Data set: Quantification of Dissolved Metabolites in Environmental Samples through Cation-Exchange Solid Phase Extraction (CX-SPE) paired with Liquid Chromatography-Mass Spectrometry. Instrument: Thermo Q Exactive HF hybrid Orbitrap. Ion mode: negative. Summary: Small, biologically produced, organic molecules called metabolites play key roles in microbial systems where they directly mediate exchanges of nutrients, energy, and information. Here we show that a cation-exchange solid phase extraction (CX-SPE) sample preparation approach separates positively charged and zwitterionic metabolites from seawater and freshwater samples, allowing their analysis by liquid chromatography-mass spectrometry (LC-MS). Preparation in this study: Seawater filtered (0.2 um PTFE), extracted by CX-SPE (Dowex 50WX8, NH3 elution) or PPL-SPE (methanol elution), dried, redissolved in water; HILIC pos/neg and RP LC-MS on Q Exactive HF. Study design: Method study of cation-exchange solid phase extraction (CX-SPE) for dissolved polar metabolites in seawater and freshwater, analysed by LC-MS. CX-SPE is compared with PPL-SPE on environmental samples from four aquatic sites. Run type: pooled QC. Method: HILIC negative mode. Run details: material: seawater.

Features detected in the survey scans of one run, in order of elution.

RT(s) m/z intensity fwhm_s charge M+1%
1035 61.002 9.8e4 5 - -
1035 107.061 3.5e4 19 - -
1035 139.062 3.4e4 24 - -
1036 61.036 5.3e4 30 - -
1036 212.018 5.0e4 95 - -
1037 121.029 1.7e5 310 - -
1040 98.035 6.3e4 26 - -
1041 133.040 1.3e5 57 - -
1041 220.936 6.0e4 61 - -
1041 230.069 3.6e4 22 - -
1041 150.962 3.3e4 22 - -
1042 212.133 4.9e4 25 - -
1042 138.987 4.0e4 19 - -
1043 116.934 4.2e4 6 - -
1044 73.016 3.3e4 39 - -
1046 125.899 6.2e4 49 - -
1046 61.027 5.0e4 14 - -
1049 61.002 1.9e5 5 - -
1049 114.055 3.7e4 5 - -
1049 152.082 3.5e4 10 - -
1050 209.009 1.1e5 11 - -
1054 123.901 1.4e5 269 - -
1054 61.027 4.8e4 22 - -
1056 426.861 4.4e4 80 - -
1057 127.896 3.3e4 22 - -
1061 320.896 6.9e4 85 - -
1061 206.068 3.6e4 27 - -
1062 101.023 2.2e5 86 - -
1062 282.912 3.6e4 102 - -
1063 61.017 1.3e5 7 - -
1064 112.936 3.6e4 16 - -
1065 82.960 3.6e4 12 - -
1066 250.037 3.6e4 76 - -
1066 197.958 3.5e4 38 - -
1069 94.040 4.7e4 31 - -
1069 331.001 3.6e4 6 - -
1070 93.028 3.9e4 17 - -
1070 201.089 3.8e4 30 - -
1070 151.070 3.4e4 36 - -
1070 267.101 3.3e4 15 - -
1070 136.015 3.3e4 39 - -
1076 253.085 3.8e4 12 - -
1076 159.011 3.4e4 8 - -
1078 297.244 3.7e4 59 - -
1079 116.934 5.6e4 38 - -
1079 224.094 4.5e4 37 - -
1080 114.935 9.2e4 83 - -
1080 139.006 7.7e4 21 - -
1080 260.874 3.8e4 39 - -
1080 158.055 3.4e4 59 - -
1080 260.929 3.3e4 17 - -
1082 282.912 3.9e4 31 - -
1083 61.001 2.5e5 22 - -
1084 61.027 4.7e4 30 - -
1084 227.105 4.0e4 66 - -
1084 234.933 3.4e4 19 - -
1085 258.922 6.0e4 143 - -
1085 298.914 5.8e4 42 - -
1085 93.028 4.9e4 24 - -
1085 112.051 3.6e4 35 - -
1085 286.892 3.5e4 22 - -
1086 145.983 3.7e4 116 - -
1087 73.016 3.5e4 13 - -
1089 89.014 1.5e5 38 - -
1089 211.074 6.2e4 26 - -
1089 119.035 3.7e4 20 - -
1089 123.067 3.5e4 64 - -
1091 227.227 4.3e4 13 - -
1091 150.001 4.1e4 25 - -
1092 61.004 4.5e4 36 - -
1092 61.010 3.4e4 13 - -
1095 212.131 4.5e4 12 - -
1095 61.010 4.3e4 7 - -
1096 94.029 1.3e5 116 - -
1096 104.024 9.3e4 7 - -
1096 155.036 7.1e4 19 - -
1096 192.089 5.2e4 14 - -
1096 282.112 3.7e4 20 - -
1096 246.100 3.6e4 21 - -
1096 234.100 3.5e4 8 - -
1096 190.081 3.4e4 23 - -
1097 227.224 4.5e4 57 - -
1102 222.915 3.4e4 48 - -
1103 426.861 3.6e4 33 - -
1104 126.934 5.4e4 61 - -
1104 93.017 3.6e4 110 - -
1105 61.027 4.1e4 20 - -
1105 151.070 3.8e4 149 - -
1105 160.070 3.6e4 109 - -
1106 218.105 4.5e4 36 - -
1106 246.898 3.8e4 113 - -
1110 196.976 7.2e4 12 - -
1112 227.229 3.9e4 35 - -
1114 91.021 1.3e5 453 - -
1115 206.068 4.0e4 49 - -
1116 212.133 4.5e4 85 - -
1118 227.225 3.4e4 7 - -
1121 134.046 3.7e4 24 - -
1122 102.063 3.3e4 55 - -
1123 114.935 7.9e4 15 - -
